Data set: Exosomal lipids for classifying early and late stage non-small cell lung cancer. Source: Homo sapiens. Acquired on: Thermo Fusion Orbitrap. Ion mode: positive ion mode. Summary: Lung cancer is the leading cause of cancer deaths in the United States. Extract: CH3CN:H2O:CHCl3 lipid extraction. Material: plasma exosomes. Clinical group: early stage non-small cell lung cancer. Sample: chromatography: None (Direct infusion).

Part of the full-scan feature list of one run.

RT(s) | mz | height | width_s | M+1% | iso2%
314 | 207.138 | 7.3e4 | 65 | - | -
314 | 494.405 | 7.2e4 | 75 | - | -
314 | 223.096 | 7.2e4 | 59 | - | -
314 | 676.864 | 7.1e4 | 135 | - | -
314 | 584.473 | 7.1e4 | 162 | - | -
314 | 272.186 | 7.1e4 | 162 | - | -
314 | 325.201 | 7.0e4 | 70 | - | -
314 | 328.248 | 7.0e4 | 32 | - | -
314 | 233.154 | 7.0e4 | 156 | - | -
314 | 568.406 | 6.9e4 | 86 | - | -
314 | 197.117 | 6.8e4 | 156 | - | -
314 | 241.107 | 6.5e4 | 27 | - | -
314 | 258.170 | 6.4e4 | 167 | - | -
314 | 297.206 | 6.2e4 | 70 | - | -
314 | 211.133 | 6.1e4 | 156 | - | -
314 | 486.327 | 6.0e4 | 92 | - | -
314 | 228.232 | 5.9e4 | 162 | - | -
314 | 181.122 | 5.8e4 | 162 | - | -
314 | 533.456 | 5.8e4 | 48 | - | -
314 | 654.515 | 5.8e4 | 75 | - | -
314 | 670.510 | 5.7e4 | 92 | - | -
314 | 207.102 | 5.7e4 | 48 | - | -
314 | 263.164 | 5.4e4 | 48 | - | -
314 | 250.188 | 4.7e4 | 32 | - | -
314 | 301.165 | 4.6e4 | 27 | - | -
314 | 223.169 | 4.5e4 | 172 | - | -
314 | 177.091 | 4.5e4 | 32 | - | -
314 | 309.206 | 4.5e4 | 27 | - | -
314 | 384.311 | 4.2e4 | 27 | - | -
314 | 470.296 | 4.1e4 | 59 | - | -
319 | 599.444 | 3.0e5 | 27 | 45 | -
319 | 585.428 | 2.7e5 | 43 | 39 | -
319 | 694.496 | 2.3e5 | 86 | 50 | -
319 | 349.178 | 1.9e5 | 27 | - | -
319 | 696.607 | 1.6e5 | 172 | 41 | -
319 | 291.136 | 1.2e5 | 32 | - | -
319 | 603.394 | 1.0e5 | 22 | - | -
319 | 286.201 | 7.8e4 | 43 | - | -
319 | 505.425 | 7.8e4 | 65 | - | -
319 | 203.107 | 7.2e4 | 172 | - | -
